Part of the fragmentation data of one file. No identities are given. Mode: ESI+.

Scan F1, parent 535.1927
Ion m/z;Intensity
70.066;443
84.081;151
84.960;514
86.097;1000
89.060;97
129.103;63
133.087;49
136.077;42

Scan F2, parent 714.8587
Ion m/z;Intensity
70.066;423
84.081;145
84.960;476
86.097;1000
89.060;91
129.103;59
136.077;44

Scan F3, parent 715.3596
Ion m/z;Intensity
70.066;1000
89.060;220
102.128;57

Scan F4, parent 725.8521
Ion m/z;Intensity
70.066;423
72.081;205
84.081;145
84.960;476
86.097;1000
89.060;91
120.082;78
129.103;59
133.087;42
136.077;44

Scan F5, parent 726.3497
Ion m/z;Intensity
70.066;423
84.081;145
84.960;476
86.097;1000
89.060;91
120.082;78
129.103;75
136.077;44

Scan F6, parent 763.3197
Ion m/z;Intensity
70.066;443
84.045;169
86.097;1000
89.060;97
129.103;63
133.087;49
136.077;42

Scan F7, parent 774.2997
Ion m/z;Intensity
86.097;1000
89.060;97
133.087;49
136.077;42

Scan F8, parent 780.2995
Ion m/z;Intensity
69.071;351
87.100;321
89.060;1000
97.969;54
137.024;115
173.127;48

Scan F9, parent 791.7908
Ion m/z;Intensity
84.960;1000
89.060;189
102.128;49
116.072;63
133.087;96

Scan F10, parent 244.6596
Ion m/z;Intensity
57.071;58
70.066;443
72.081;251
84.081;153
84.961;542
86.097;1000
89.061;98
120.082;87
129.103;60
133.087;54

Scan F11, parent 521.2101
Ion m/z;Intensity
70.066;443
84.081;153
86.097;1000
89.061;98
129.103;60
136.077;41

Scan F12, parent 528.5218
Ion m/z;Intensity
57.071;58
70.066;443
72.081;251
84.081;153
84.961;542
86.097;1000
89.061;98
120.082;87
129.103;60
133.087;54

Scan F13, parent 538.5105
Ion m/z;Intensity
57.071;130
70.066;1000
74.061;41
87.100;64
89.061;222
102.129;63
110.072;49
116.072;76
133.087;123

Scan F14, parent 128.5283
Ion m/z;Intensity
57.071;61
70.066;442
84.081;152
84.960;579
86.097;1000
89.061;104

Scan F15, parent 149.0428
Ion m/z;Intensity
57.071;61
70.066;442
84.081;152
84.960;579
86.097;1000
89.061;104
129.104;59
133.087;54

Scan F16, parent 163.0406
Ion m/z;Intensity
57.071;67
70.066;455
84.081;151
84.960;659
86.097;1000
89.060;110
120.082;117
129.104;70
133.087;61

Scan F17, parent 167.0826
Ion m/z;Intensity
57.071;61
70.066;442
84.081;152
84.960;579
86.097;1000
89.061;104
133.087;54

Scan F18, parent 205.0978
Ion m/z;Intensity
57.071;61
70.066;442
84.960;579
86.097;1000
89.061;104
133.087;54

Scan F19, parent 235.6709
Ion m/z;Intensity
57.071;106
72.081;530
84.045;56
84.960;1000
102.128;50
120.082;162
133.087;94

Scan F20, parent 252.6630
Ion m/z;Intensity
57.071;67
70.066;455
84.081;151
84.960;659
86.097;1000
89.060;110
120.082;117
129.104;70
133.087;61

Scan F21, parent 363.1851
Ion m/z;Intensity
116.071;1000
143.119;556
173.128;186
201.124;160

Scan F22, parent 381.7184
Ion m/z;Intensity
57.071;61
70.066;442
84.960;579
86.097;1000
89.061;104
133.087;54

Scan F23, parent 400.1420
Ion m/z;Intensity
57.071;67
70.066;455
84.081;151
86.097;1000
89.060;110
133.087;61

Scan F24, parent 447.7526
Ion m/z;Intensity
57.071;61
70.066;442
84.081;152
84.960;579
86.097;1000
89.061;104
129.104;59
133.087;54

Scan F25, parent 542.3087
Ion m/z;Intensity
72.081;721
84.960;1000
116.071;60
120.082;178
133.087;92

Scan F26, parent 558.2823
Ion m/z;Intensity
70.066;442
84.081;152
84.960;579
86.097;1000
89.061;104
120.082;94
129.104;65
133.087;54

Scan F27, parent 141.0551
Ion m/z;Intensity
72.081;961
84.081;231
84.960;1000
116.071;59
120.081;200
124.040;79
129.103;102
133.087;93

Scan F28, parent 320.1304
Ion m/z;Intensity
72.081;1000
84.045;41
84.081;240
116.071;61
120.081;208
124.040;82
129.103;106

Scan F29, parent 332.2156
Ion m/z;Intensity
72.081;1000
124.040;82

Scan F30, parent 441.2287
Ion m/z;Intensity
73.085;81
74.061;109
84.081;1000
110.072;147
116.071;254
120.081;866
124.040;341
129.103;443
133.087;401
156.081;43
173.128;76
201.124;65

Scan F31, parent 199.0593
Ion m/z;Intensity
57.071;64
70.066;502
84.081;165
84.960;735
86.097;1000
89.061;118
116.071;40
120.082;153
129.103;77
133.087;68

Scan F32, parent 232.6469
Ion m/z;Intensity
57.071;64
70.066;502
72.081;778
84.081;165
84.960;735
86.097;1000
89.061;118
116.071;40
120.082;153
124.040;81
129.103;77
133.087;68

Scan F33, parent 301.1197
Ion m/z;Intensity
72.081;1000
84.045;41
84.960;944
120.082;197
124.040;104

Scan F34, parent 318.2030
Ion m/z;Intensity
72.081;1000
84.045;41
84.081;212
84.960;944
116.071;52
120.082;197
124.040;104
129.103;99

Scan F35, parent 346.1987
Ion m/z;Intensity
72.081;1000
116.071;52
124.040;104

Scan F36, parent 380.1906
Ion m/z;Intensity
72.081;1000
84.960;944
120.082;197
124.040;104
129.103;99

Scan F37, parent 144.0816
Ion m/z;Intensity
72.081;1000
84.081;228
84.960;906
89.061;150
116.071;47
120.082;197
124.040;91
129.103;106
133.087;79

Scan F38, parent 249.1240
Ion m/z;Intensity
72.081;1000
84.045;48
84.081;241
84.960;951
89.061;151
116.071;47
120.082;202
124.040;70
129.103;104
133.087;71

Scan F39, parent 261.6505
Ion m/z;Intensity
72.081;1000
84.045;43
84.081;228
84.960;906
116.071;47
120.082;197
124.040;91
129.103;106

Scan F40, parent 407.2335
Ion m/z;Intensity
72.081;1000
84.045;271
84.960;906
89.061;150
102.128;42
116.071;47
120.082;197
124.040;91
129.103;106
133.087;79

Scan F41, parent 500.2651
Ion m/z;Intensity
72.081;1000
84.045;43
84.081;228
84.960;906
116.071;47
120.082;197
124.040;91
129.103;106

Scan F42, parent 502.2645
Ion m/z;Intensity
70.066;427
72.081;708
86.097;1000
120.082;143

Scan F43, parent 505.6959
Ion m/z;Intensity
72.081;1000
84.045;43
84.081;228
84.960;906
89.061;150
102.128;42
116.071;47
120.082;197
124.040;91
129.103;106

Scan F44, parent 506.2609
Ion m/z;Intensity
72.081;1000
84.960;906
120.082;197
124.040;91

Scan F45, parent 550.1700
Ion m/z;Intensity
72.081;1000
84.045;48
84.081;241
84.960;951
89.061;151
102.128;44
116.071;47
120.082;202
124.040;70
129.103;104

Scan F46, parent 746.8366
Ion m/z;Intensity
72.081;1000
84.045;48
120.082;202
124.040;70

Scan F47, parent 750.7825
Ion m/z;Intensity
72.081;1000
84.045;48
120.082;202
124.040;70

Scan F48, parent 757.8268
Ion m/z;Intensity
70.066;427
72.081;708
84.081;171
84.960;674
86.097;1000
89.061;107
120.082;143
124.040;50
129.103;74

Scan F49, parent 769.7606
Ion m/z;Intensity
72.081;1000
84.045;43
84.081;228
84.960;906
89.061;150
102.128;42
116.071;47
120.082;197
124.040;91
129.069;119
133.087;79

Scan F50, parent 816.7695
Ion m/z;Intensity
72.081;1000
84.045;48
84.081;241
84.960;951
120.082;202
124.040;70
129.103;104

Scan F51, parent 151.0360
Ion m/z;Intensity
70.066;683
72.081;982
84.045;55
84.081;249
84.960;1000
116.071;50
120.082;203
124.041;68
129.103;111

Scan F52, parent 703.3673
Ion m/z;Intensity
90.977;1000
106.951;103
158.965;333
226.953;681
242.927;91
362.929;52

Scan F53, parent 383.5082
Ion m/z;Intensity
70.066;683
72.081;982
84.045;55
84.081;249
84.960;1000
116.071;50
120.082;203
129.103;111

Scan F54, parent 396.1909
Ion m/z;Intensity
72.081;982
84.045;55
84.081;249
84.960;1000
120.082;203
129.103;125

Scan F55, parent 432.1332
Ion m/z;Intensity
72.081;982
84.045;55
84.081;249
84.960;1000
89.060;167
102.128;47
116.071;50
120.082;203
124.041;68
129.103;111
133.087;68

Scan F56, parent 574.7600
Ion m/z;Intensity
70.066;683
72.081;982
84.045;55
84.081;249
84.960;1000
89.060;167
102.128;47
116.071;50
120.082;203
129.103;111

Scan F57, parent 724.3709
Ion m/z;Intensity
72.081;982
84.045;55
84.081;249
84.960;1000
89.060;167
102.128;47
116.071;50
120.082;203
124.041;68
129.103;125

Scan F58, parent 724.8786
Ion m/z;Intensity
72.081;982
84.045;304
84.960;1000
116.071;50
120.082;203
129.103;125

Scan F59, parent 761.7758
Ion m/z;Intensity
70.066;683
72.081;982
84.045;55
84.081;249
84.960;1000
89.060;167
102.128;47
116.071;50
120.082;203
129.103;125

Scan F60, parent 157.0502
Ion m/z;Intensity
70.066;494
72.081;583
84.081;146
86.097;1000
120.082;114
129.103;66
153.023;45

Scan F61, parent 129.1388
Ion m/z;Intensity
57.071;444
84.045;515
85.084;231
89.060;1000
97.970;868
102.128;329
110.072;721

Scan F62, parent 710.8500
Ion m/z;Intensity
90.977;1000
106.951;103
158.965;333
226.953;681
242.927;91
362.929;52

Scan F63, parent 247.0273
Ion m/z;Intensity
69.071;70
70.066;430
72.081;415
84.081;106
84.960;490
86.097;1000
120.082;85
129.103;50
153.023;54

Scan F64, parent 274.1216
Ion m/z;Intensity
57.071;49
70.066;430
72.081;415
84.081;106
84.960;490
86.097;1000
89.060;88
120.082;85
129.103;50
133.087;40
153.023;54

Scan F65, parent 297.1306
Ion m/z;Intensity
70.066;1000
72.081;965
84.045;63
84.081;246
116.072;56
120.082;199
124.040;48
129.103;117
132.103;40
153.023;125

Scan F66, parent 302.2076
Ion m/z;Intensity
70.066;766
72.081;904
84.045;53
84.081;226
84.960;1000
116.072;49
120.082;177
129.103;103
153.023;70

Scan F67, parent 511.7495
Ion m/z;Intensity
70.066;766
84.045;53
84.081;226
84.960;1000
89.060;165
102.128;43
129.103;103

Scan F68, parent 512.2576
Ion m/z;Intensity
72.081;415
86.097;1000
129.103;50
153.023;54

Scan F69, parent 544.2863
Ion m/z;Intensity
69.070;48
70.066;489
72.081;577
84.045;178
86.061;1000
120.082;113
129.103;66
153.023;45

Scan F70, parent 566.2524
Ion m/z;Intensity
69.070;49
70.066;494
86.097;1000
153.023;45

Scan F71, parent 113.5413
Ion m/z;Intensity
69.071;78
70.066;348
86.097;1000

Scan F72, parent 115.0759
Ion m/z;Intensity
57.071;42
69.071;78
70.066;348
72.081;294
84.082;82
84.960;406
86.097;1000
89.061;73

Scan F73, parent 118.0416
Ion m/z;Intensity
69.071;78
70.066;348
86.097;1000
89.061;73

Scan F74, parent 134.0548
Ion m/z;Intensity
69.071;78
70.066;348
86.097;1000
129.103;41

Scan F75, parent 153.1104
Ion m/z;Intensity
69.071;78
70.066;348
72.081;294
84.082;82
86.097;1000
120.082;73
129.103;41

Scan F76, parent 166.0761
Ion m/z;Intensity
69.071;78
70.066;348
72.081;294
84.082;82
86.097;1000
120.082;73
129.103;41
153.023;45

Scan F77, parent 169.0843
Ion m/z;Intensity
69.071;78
70.066;348
86.097;1000
131.082;44
137.024;42
153.023;45

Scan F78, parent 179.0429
Ion m/z;Intensity
69.071;78
70.066;348
84.082;82
84.960;406
86.097;1000
89.061;73
120.082;73
129.103;41
153.023;45

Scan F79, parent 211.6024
Ion m/z;Intensity
57.071;42
69.071;78
70.066;348
72.081;294
84.082;82
84.960;406
86.097;1000
89.061;73
120.082;73
129.103;41
153.023;45

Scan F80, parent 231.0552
Ion m/z;Intensity
69.071;78
70.066;348
86.097;1000
153.023;45

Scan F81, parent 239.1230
Ion m/z;Intensity
57.071;42
69.071;78
70.066;348
72.081;294
84.082;82
84.960;406
86.097;1000
89.061;73
120.082;73
129.103;41
153.023;45

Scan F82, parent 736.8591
Ion m/z;Intensity
90.977;1000
106.951;103
158.965;333
226.953;681
242.927;91
362.929;52

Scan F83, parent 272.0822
Ion m/z;Intensity
57.071;42
69.071;78
70.066;348
84.082;82
84.960;406
86.097;1000
89.061;73
120.082;73
129.103;41
131.082;57
137.024;42
153.023;45

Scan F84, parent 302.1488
Ion m/z;Intensity
69.071;78
70.066;348
72.081;294
86.097;1000
120.082;73
129.103;41
153.023;45

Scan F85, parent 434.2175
Ion m/z;Intensity
69.071;78
70.066;348
86.097;1000
129.103;41
131.082;57
137.024;42
153.023;45

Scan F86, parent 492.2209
Ion m/z;Intensity
69.071;78
86.097;1000
131.082;44
137.024;42
153.023;45

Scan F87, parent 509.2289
Ion m/z;Intensity
69.071;78
86.097;1000
89.061;73
131.082;44
137.024;42

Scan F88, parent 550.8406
Ion m/z;Intensity
69.071;78
70.066;348
72.081;294
84.082;82
84.960;406
86.097;1000
120.082;73
129.103;41
153.023;45

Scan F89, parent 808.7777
Ion m/z;Intensity
57.071;42
69.071;78
70.066;348
84.960;406
86.097;1000
89.061;73
120.082;73
131.082;57
137.024;42
153.023;45

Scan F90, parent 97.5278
Ion m/z;Intensity
69.071;78
70.066;348
86.097;1000
89.061;73

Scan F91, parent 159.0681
Ion m/z;Intensity
69.071;81
70.066;309
84.081;77
86.097;1000
120.082;68
